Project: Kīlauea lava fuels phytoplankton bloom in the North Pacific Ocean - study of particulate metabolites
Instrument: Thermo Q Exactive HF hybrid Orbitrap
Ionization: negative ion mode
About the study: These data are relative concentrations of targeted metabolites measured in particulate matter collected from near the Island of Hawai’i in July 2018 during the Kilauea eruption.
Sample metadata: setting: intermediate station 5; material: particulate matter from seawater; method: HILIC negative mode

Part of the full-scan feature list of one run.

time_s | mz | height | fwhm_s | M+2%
137 | 61.1147 | 3.8e5 | 30 | -
137 | 60.8695 | 3.7e5 | 18 | -
138 | 531.0551 | 8.7e5 | 4 | -
138 | 529.0577 | 6.3e5 | 4 | -
138 | 131.0704 | 4.8e5 | 4 | -
138 | 135.0443 | 4.0e5 | 4 | -
138 | 355.0498 | 3.9e5 | 7 | -
139 | 459.1203 | 4.3e5 | 4 | -
139 | 101.0597 | 9.3e5 | 6 | -
143 | 209.0453 | 1.2e6 | 7 | -
143 | 106.0400 | 4.8e5 | 6 | -
144 | 248.9734 | 4.2e7 | 477 | -
144 | 166.0536 | 4.1e6 | 554 | -
144 | 61.9871 | 3.5e6 | 8 | -
147 | 74.9926 | 7.4e5 | 18 | -
148 | 61.0017 | 4.4e5 | 13 | -
149 | 170.9962 | 5.2e5 | 268 | -
150 | 61.9871 | 3.1e6 | 7 | -
152 | 74.9926 | 6.4e5 | 126 | -
157 | 61.9871 | 2.9e6 | 8 | -
160 | 106.0399 | 4.2e5 | 11 | -
161 | 60.9831 | 6.8e5 | 25 | -
163 | 76.9689 | 1.7e6 | 76 | -
168 | 61.9871 | 3.1e6 | 6 | -
170 | 61.9871 | 2.7e6 | 8 | -
172 | 106.0400 | 1.2e6 | 4 | -
177 | 106.0400 | 9.2e5 | 9 | -
177 | 83.0239 | 3.8e5 | 8 | -
178 | 125.0346 | 4.0e5 | 15 | -
180 | 96.9590 | 2.1e6 | 12 | -
181 | 124.9904 | 3.3e6 | 11 | -
181 | 114.9352 | 8.7e5 | 49 | -
182 | 337.9065 | 2.2e6 | 53 | 45
182 | 116.9334 | 4.9e5 | 40 | -
185 | 61.1146 | 3.8e5 | 16 | -
186 | 60.9831 | 6.3e5 | 20 | -
190 | 121.0285 | 4.1e5 | 47 | -
191 | 209.0453 | 5.0e5 | 20 | -
193 | 61.9871 | 3.0e6 | 11 | -
196 | 61.1146 | 3.5e5 | 4 | -
203 | 60.9831 | 6.5e5 | 8 | -
206 | 61.9871 | 2.7e6 | 5 | -
206 | 61.1147 | 4.3e5 | 36 | -
206 | 60.8694 | 4.0e5 | 16 | -
207 | 196.9101 | 1.2e6 | 12 | -
208 | 126.9040 | 5.3e5 | 11 | -
211 | 60.8694 | 3.9e5 | 8 | -
213 | 106.0400 | 8.1e5 | 5 | -
222 | 60.9831 | 6.0e5 | 21 | -
222 | 169.0691 | 5.0e5 | 7 | -
227 | 210.0593 | 4.2e5 | 30 | -
227 | 87.0440 | 3.7e5 | 374 | -
230 | 61.9871 | 2.8e6 | 10 | -
236 | 60.9830 | 5.8e5 | 6 | -
236 | 60.8694 | 4.4e5 | 17 | -
239 | 277.0103 | 5.5e5 | 23 | -
240 | 249.9768 | 8.0e5 | 474 | -
240 | 83.0239 | 3.5e5 | 14 | -
242 | 60.9830 | 5.8e5 | 6 | -
243 | 106.0400 | 7.1e5 | 7 | -
244 | 239.1401 | 3.7e5 | 178 | -
246 | 61.9871 | 2.8e6 | 6 | -
248 | 110.9747 | 2.2e6 | 11 | -
254 | 61.9871 | 2.8e6 | 15 | -
256 | 82.9530 | 3.2e6 | 10 | -
256 | 84.9500 | 1.0e6 | 11 | -
256 | 60.9832 | 5.5e5 | 7 | -
259 | 61.0019 | 3.5e5 | 11 | -
259 | 337.9065 | 2.7e6 | 252 | -
259 | 339.9045 | 1.1e6 | 252 | -
259 | 261.0964 | 4.2e5 | 24 | -
264 | 61.1146 | 4.1e5 | 15 | -
266 | 114.9352 | 1.1e6 | 119 | -
266 | 106.0400 | 5.6e5 | 4 | -
270 | 116.9334 | 5.3e5 | 111 | -
272 | 61.1147 | 3.9e5 | 12 | -
272 | 83.0239 | 3.6e5 | 10 | -
273 | 61.9871 | 2.8e6 | 11 | -
279 | 106.0400 | 6.2e5 | 6 | -
280 | 61.9871 | 3.0e6 | 6 | -
284 | 61.9871 | 2.9e6 | 8 | -
284 | 60.9831 | 5.9e5 | 28 | -
285 | 134.0463 | 2.7e6 | 22 | -
285 | 93.0002 | 4.8e5 | 11 | -
291 | 60.9830 | 6.1e5 | 15 | -
291 | 61.1146 | 4.0e5 | 28 | -
291 | 60.8694 | 3.9e5 | 8 | -
293 | 61.9871 | 3.3e6 | 8 | -
297 | 76.9689 | 2.0e6 | 79 | -
297 | 106.0400 | 1.4e6 | 4 | -
297 | 83.0239 | 4.2e5 | 6 | -
302 | 61.9871 | 2.8e6 | 9 | -
307 | 61.0006 | 6.8e5 | 54 | -
308 | 126.9040 | 2.6e7 | 9 | -
308 | 60.9831 | 5.3e5 | 14 | -
308 | 215.8375 | 5.1e5 | 13 | -
309 | 316.7394 | 1.5e6 | 10 | -
309 | 106.0399 | 1.1e6 | 4 | -
309 | 318.7376 | 6.6e5 | 10 | -
309 | 83.0239 | 5.3e5 | 4 | -
316 | 61.9871 | 1.3e7 | 16 | -
316 | 71.0126 | 2.8e6 | 38 | -
322 | 106.0400 | 2.0e6 | 5 | -
322 | 107.0352 | 5.5e5 | 5 | -
322 | 83.0239 | 4.6e5 | 5 | -
324 | 60.9830 | 6.2e5 | 5 | -
333 | 60.8695 | 3.7e5 | 21 | -
333 | 61.1146 | 3.6e5 | 26 | -
334 | 60.9821 | 4.2e5 | 6 | -
335 | 60.9832 | 5.9e5 | 14 | -
338 | 179.0869 | 2.5e6 | 27 | -
338 | 172.0067 | 6.8e5 | 16 | -
338 | 180.0937 | 3.7e5 | 25 | -
342 | 111.0189 | 4.6e5 | 26 | -
344 | 106.0400 | 8.8e5 | 4 | -
348 | 61.9871 | 3.4e6 | 15 | -
353 | 60.8694 | 3.8e5 | 7 | -
354 | 60.9831 | 5.4e5 | 10 | -
357 | 61.1147 | 4.1e5 | 26 | -
359 | 96.9764 | 4.0e5 | 71 | -
361 | 61.9871 | 2.9e6 | 9 | -
362 | 60.8694 | 3.5e5 | 4 | -
363 | 106.0400 | 2.0e6 | 4 | -
363 | 107.0352 | 6.7e5 | 4 | -
363 | 83.0239 | 4.8e5 | 5 | -
365 | 60.9830 | 5.8e5 | 9 | -
366 | 237.1245 | 1.5e6 | 300 | -
367 | 61.9871 | 3.3e6 | 6 | -
373 | 74.9926 | 4.9e5 | 97 | -
374 | 94.9795 | 1.6e7 | 243 | -
374 | 61.9871 | 2.9e6 | 7 | -
374 | 79.9562 | 5.3e5 | 32 | -
375 | 268.9464 | 4.0e5 | 31 | -
384 | 61.9871 | 3.1e6 | 7 | -
385 | 60.9827 | 5.0e5 | 6 | -
387 | 89.0233 | 6.5e5 | 18 | -
387 | 61.9871 | 2.8e6 | 4 | -
390 | 95.9791 | 6.3e5 | 235 | -
391 | 61.9871 | 3.0e6 | 9 | -
393 | 60.9832 | 5.2e5 | 8 | -
394 | 106.0400 | 1.0e6 | 6 | -
401 | 60.9826 | 4.4e5 | 9 | -
408 | 106.0400 | 6.4e5 | 5 | -
412 | 61.9871 | 3.5e6 | 12 | -
418 | 61.9871 | 3.1e6 | 7 | -
419 | 283.1303 | 7.2e5 | 26 | -
422 | 60.8694 | 3.7e5 | 7 | -
424 | 116.9275 | 2.3e6 | 37 | -
425 | 172.9573 | 2.3e6 | 124 | -
427 | 130.0864 | 3.9e5 | 16 | -
430 | 194.9055 | 1.7e6 | 118 | -
432 | 60.9830 | 5.6e5 | 6 | -
434 | 61.9871 | 3.4e6 | 8 | -
435 | 74.9926 | 1.2e6 | 39 | -
435 | 60.8695 | 3.4e5 | 12 | -
435 | 154.9466 | 1.5e6 | 121 | -
435 | 106.0399 | 6.1e5 | 4 | -
438 | 60.9831 | 6.0e5 | 6 | -
440 | 61.9871 | 3.2e6 | 23 | -
443 | 60.9829 | 5.0e5 | 7 | -
445 | 169.0976 | 5.5e5 | 19 | -
446 | 60.8695 | 4.6e5 | 6 | -
446 | 178.0716 | 4.1e5 | 15 | -
447 | 131.0834 | 3.8e5 | 13 | -
447 | 123.9011 | 3.6e5 | 80 | -
448 | 116.0706 | 6.8e5 | 17 | -
448 | 60.9830 | 6.6e5 | 7 | -
448 | 79.9562 | 3.7e5 | 15 | -
449 | 126.9971 | 3.7e6 | 12 | -
450 | 124.9904 | 5.4e6 | 14 | 5
450 | 151.0617 | 3.8e5 | 13 | -
452 | 128.0343 | 3.6e6 | 9 | -
453 | 106.0400 | 8.9e5 | 4 | -
453 | 83.0239 | 3.6e5 | 7 | -
454 | 60.9827 | 6.7e5 | 6 | -
454 | 60.8694 | 4.3e5 | 13 | -
455 | 62.9961 | 4.7e6 | 574 | -
455 | 61.9960 | 5.5e5 | 569 | -
456 | 116.9275 | 1.9e6 | 10 | -
456 | 162.0414 | 8.0e5 | 13 | -
457 | 60.9831 | 6.7e5 | 20 | -
457 | 61.0016 | 3.5e5 | 6 | -
461 | 95.9791 | 6.5e5 | 84 | -
463 | 61.9871 | 3.0e6 | 11 | -
465 | 139.0157 | 6.5e5 | 11 | -
466 | 96.9764 | 4.7e5 | 122 | -
468 | 60.9919 | 4.2e8 | 576 | -
468 | 134.9596 | 3.8e5 | 64 | -
470 | 76.9689 | 2.4e6 | 227 | -
471 | 60.0080 | 1.5e6 | 177 | -
471 | 80.9640 | 7.4e5 | 22 | -
472 | 60.8694 | 4.4e5 | 8 | -
473 | 60.9830 | 6.8e5 | 12 | -
474 | 126.9971 | 2.1e6 | 8 | -
474 | 170.9962 | 9.2e5 | 121 | -
479 | 194.9054 | 1.4e6 | 46 | -
479 | 60.8695 | 4.8e5 | 8 | -
479 | 61.1147 | 4.8e5 | 32 | -
480 | 61.9871 | 2.9e6 | 6 | -
485 | 60.9830 | 6.1e5 | 14 | -
486 | 61.9871 | 3.1e6 | 20 | -
490 | 180.0522 | 5.4e5 | 12 | -
490 | 60.8694 | 3.5e5 | 6 | -
490 | 116.9275 | 1.7e6 | 15 | -
490 | 90.9702 | 8.0e5 | 70 | -
490 | 61.0011 | 5.3e5 | 6 | -
490 | 123.9011 | 3.5e5 | 17 | -
493 | 60.9832 | 5.4e5 | 10 | -
501 | 60.9832 | 5.4e5 | 9 | -
501 | 60.8694 | 3.5e5 | 5 | -
504 | 150.0413 | 2.2e6 | 12 | -
505 | 160.0972 | 3.6e5 | 15 | -
506 | 252.8843 | 1.2e6 | 52 | -
506 | 133.0146 | 3.7e5 | 11 | -
507 | 254.8822 | 1.3e6 | 51 | -
507 | 169.8489 | 7.6e5 | 55 | -
507 | 60.8695 | 4.1e5 | 10 | -
508 | 182.8244 | 2.2e6 | 9 | -
508 | 184.8224 | 9.8e5 | 11 | -
508 | 60.9831 | 6.3e5 | 7 | -
509 | 167.8509 | 6.0e5 | 55 | -
510 | 180.8264 | 1.0e6 | 10 | -
510 | 158.8443 | 5.0e5 | 42 | -
511 | 180.8415 | 2.0e6 | 45 | -
511 | 160.8423 | 1.1e6 | 43 | -
512 | 162.8402 | 4.7e5 | 43 | -
513 | 106.0400 | 1.9e6 | 5 | -
513 | 61.0007 | 6.9e5 | 41 | -
513 | 83.0239 | 4.2e5 | 7 | -
516 | 60.9830 | 5.6e5 | 10 | -
517 | 178.8435 | 1.8e6 | 46 | -
517 | 128.0343 | 6.2e5 | 18 | -
520 | 296.6889 | 1.4e6 | 8 | -
520 | 298.6867 | 1.0e6 | 44 | -
520 | 294.6904 | 6.3e5 | 4 | -
520 | 300.6839 | 5.6e5 | 44 | -
521 | 299.6854 | 3.5e5 | 54 | -
524 | 266.7347 | 7.7e6 | 33 | -
525 | 263.7396 | 2.2e6 | 33 | -
525 | 142.9163 | 5.3e6 | 41 | -
527 | 220.7666 | 7.8e5 | 31 | -
528 | 80.9156 | 1.2e8 | 36 | -
528 | 78.9177 | 1.0e8 | 36 | -
528 | 140.9184 | 5.0e6 | 41 | -
528 | 224.7627 | 1.4e6 | 32 | -
528 | 261.7417 | 8.3e5 | 32 | -
529 | 262.7388 | 1.8e7 | 33 | -
529 | 268.7324 | 8.1e5 | 33 | -
529 | 60.9830 | 6.0e5 | 22 | -
529 | 226.7607 | 4.0e5 | 26 | -
529 | 450.5547 | 3.5e5 | 23 | -
532 | 264.7368 | 1.9e7 | 33 | -
532 | 222.7647 | 2.0e6 | 30 | -
532 | 267.7356 | 8.6e5 | 31 | -
532 | 60.8695 | 4.1e5 | 8 | -
533 | 448.5569 | 5.6e5 | 22 | -
533 | 446.5588 | 5.1e5 | 23 | -
534 | 260.7409 | 5.7e6 | 33 | -
534 | 106.0399 | 5.8e5 | 4 | -
537 | 303.6815 | 1.2e6 | 54 | -
537 | 106.0399 | 5.6e5 | 3 | -
538 | 61.1147 | 4.5e5 | 14 | -
538 | 60.8694 | 3.8e5 | 4 | -
543 | 392.8198 | 1.1e6 | 22 | -
543 | 390.8218 | 8.7e5 | 49 | -
543 | 90.9702 | 1.3e6 | 52 | -
546 | 182.8244 | 2.2e6 | 12 | -
546 | 180.8264 | 1.2e6 | 11 | -
546 | 184.8224 | 1.1e6 | 11 | -
546 | 60.9829 | 5.7e5 | 6 | -
547 | 305.6796 | 7.4e5 | 54 | -
550 | 391.6670 | 1.1e6 | 5 | -
550 | 294.6896 | 9.9e5 | 4 | -
551 | 90.9702 | 1.3e6 | 31 | -
551 | 76.9902 | 5.1e5 | 98 | -
552 | 337.9065 | 1.0e6 | 13 | -
552 | 339.9045 | 4.4e5 | 12 | -
554 | 74.9926 | 3.3e6 | 111 | -
555 | 132.9834 | 6.7e5 | 30 | -
555 | 102.9876 | 4.6e5 | 42 | -
557 | 106.0400 | 1.5e6 | 5 | -
557 | 123.9011 | 6.5e5 | 12 | -
557 | 107.0352 | 5.4e5 | 7 | -
558 | 346.8721 | 7.3e5 | 10 | -
558 | 348.8699 | 5.3e5 | 11 | -
558 | 75.9934 | 4.4e5 | 84 | -
559 | 95.9790 | 3.8e5 | 38 | -
560 | 60.9831 | 5.3e5 | 16 | -
560 | 178.8146 | 4.9e5 | 12 | -
561 | 176.8167 | 3.7e5 | 12 | -
566 | 167.8360 | 4.6e5 | 18 | -
566 | 61.0011 | 3.9e5 | 7 | -
568 | 136.8907 | 6.0e5 | 47 | -
569 | 134.8937 | 1.8e6 | 46 | -
570 | 169.8332 | 5.3e5 | 21 | -
573 | 132.8669 | 2.2e6 | 23 | -
574 | 106.0400 | 5.1e5 | 5 | -
575 | 129.8920 | 1.6e6 | 6 | -
575 | 244.0827 | 1.3e6 | 21 | -
577 | 162.8417 | 3.6e5 | 40 | -
578 | 129.8920 | 2.7e6 | 4 | -
580 | 60.9832 | 3.6e5 | 7 | -
583 | 94.9559 | 4.5e5 | 54 | -
585 | 106.0399 | 5.7e5 | 4 | -
589 | 206.8456 | 6.4e5 | 26 | 62
591 | 92.9588 | 1.1e6 | 38 | -
591 | 106.0399 | 4.9e5 | 9 | -
592 | 197.8076 | 2.8e7 | 5 | -
592 | 195.8106 | 2.3e7 | 5 | -
592 | 160.8413 | 1.6e7 | 5 | -
592 | 80.9156 | 3.3e6 | 5 | -
592 | 78.9177 | 3.0e6 | 4 | -
592 | 174.8386 | 2.7e6 | 4 | 49
592 | 132.8669 | 2.6e6 | 36 | -
592 | 134.8641 | 2.0e6 | 56 | -
592 | 155.9103 | 1.6e6 | 57 | -
592 | 172.8410 | 1.5e6 | 4 | -
592 | 157.9075 | 1.0e6 | 62 | -
592 | 164.8388 | 1.0e6 | 4 | -
592 | 136.8622 | 8.0e5 | 59 | -
592 | 270.7596 | 3.9e5 | 4 | -
593 | 204.8484 | 4.1e5 | 22 | -
595 | 222.8147 | 1.9e6 | 35 | -
595 | 320.7322 | 7.6e5 | 21 | 76
595 | 227.8097 | 6.8e5 | 32 | -
596 | 228.8061 | 1.4e6 | 32 | 24
596 | 318.7351 | 6.1e5 | 23 | -
596 | 186.8822 | 4.4e5 | 45 | -
598 | 224.8119 | 4.1e6 | 34 | 78
598 | 223.8156 | 5.4e5 | 31 | -
599 | 188.8793 | 5.1e5 | 37 | -
601 | 197.8075 | 4.4e5 | 6 | -
601 | 160.8413 | 4.3e5 | 6 | -
609 | 92.9588 | 9.7e5 | 20 | -
609 | 155.0011 | 6.3e5 | 12 | -
609 | 106.0400 | 4.3e5 | 4 | -
609 | 96.9687 | 1.8e6 | 75 | -
609 | 92.9269 | 4.6e5 | 45 | -
610 | 208.9343 | 1.2e6 | 61 | -
610 | 98.9657 | 8.2e5 | 76 | -
610 | 172.9573 | 3.5e5 | 46 | -
611 | 288.9093 | 4.3e5 | 42 | -
612 | 232.9246 | 1.3e6 | 44 | -
612 | 286.9123 | 9.8e5 | 39 | -
612 | 210.9314 | 5.2e5 | 58 | -
612 | 106.0399 | 3.5e5 | 5 | -
613 | 244.0827 | 1.7e7 | 10 | 1
613 | 338.0060 | 2.0e6 | 11 | 89
613 | 150.0552 | 8.5e5 | 10 | -
613 | 341.9997 | 4.5e5 | 9 | -
614 | 302.0290 | 4.4e5 | 10 | -
614 | 433.9257 | 3.5e5 | 11 | 71
616 | 196.0645 | 4.6e5 | 28 | -
617 | 246.0574 | 1.0e6 | 31 | -
618 | 114.9193 | 6.0e5 | 67 | -
618 | 248.0543 | 3.6e5 | 26 | -
619 | 133.8860 | 3.8e6 | 29 | -
623 | 110.9250 | 3.2e6 | 66 | -
623 | 112.9221 | 2.5e6 | 66 | -
623 | 217.0483 | 9.7e5 | 21 | 36
623 | 92.9269 | 6.1e5 | 13 | -
623 | 289.0700 | 4.8e5 | 10 | 38
624 | 133.8860 | 4.4e6 | 7 | -
628 | 126.9026 | 7.1e5 | 66 | -
628 | 135.8830 | 5.6e5 | 54 | -
630 | 197.8075 | 6.5e5 | 9 | -
632 | 111.9257 | 4.2e5 | 64 | -
635 | 72.9419 | 5.0e5 | 21 | -
638 | 92.9269 | 7.0e5 | 35 | -
638 | 136.8798 | 6.3e5 | 46 | -
643 | 94.9239 | 4.8e5 | 52 | -
645 | 327.1202 | 7.9e5 | 10 | -
645 | 162.8383 | 4.1e5 | 4 | -
647 | 167.0203 | 1.4e6 | 9 | -
650 | 154.0171 | 7.2e5 | 9 | -
652 | 89.9685 | 7.4e5 | 13 | -
652 | 193.9786 | 5.3e5 | 13 | -
653 | 142.9719 | 1.1e6 | 13 | -
653 | 87.9715 | 1.1e6 | 12 | -
653 | 232.9246 | 8.6e5 | 7 | -
653 | 197.9727 | 3.5e5 | 12 | -
654 | 70.9449 | 2.2e6 | 17 | -
654 | 140.9749 | 1.1e6 | 13 | -
654 | 208.9343 | 9.3e5 | 8 | -
654 | 286.9122 | 8.2e5 | 7 | -
654 | 288.9093 | 3.7e5 | 6 | -
654 | 210.9314 | 3.6e5 | 7 | -
655 | 72.9419 | 1.7e6 | 16 | -
655 | 195.9757 | 7.2e5 | 13 | -
655 | 144.9690 | 4.2e5 | 6 | -
656 | 130.8882 | 2.5e8 | 13 | 42
656 | 128.8911 | 2.3e8 | 14 | -
656 | 134.8825 | 1.9e7 | 13 | 7
656 | 74.9390 | 3.6e5 | 15 | -
657 | 148.8629 | 2.7e6 | 16 | -
657 | 203.0557 | 4.4e5 | 7 | -
658 | 144.8688 | 8.2e6 | 15 | -
658 | 146.8658 | 7.8e6 | 19 | -
658 | 135.0289 | 5.0e5 | 6 | -
658 | 258.7642 | 4.5e5 | 7 | -
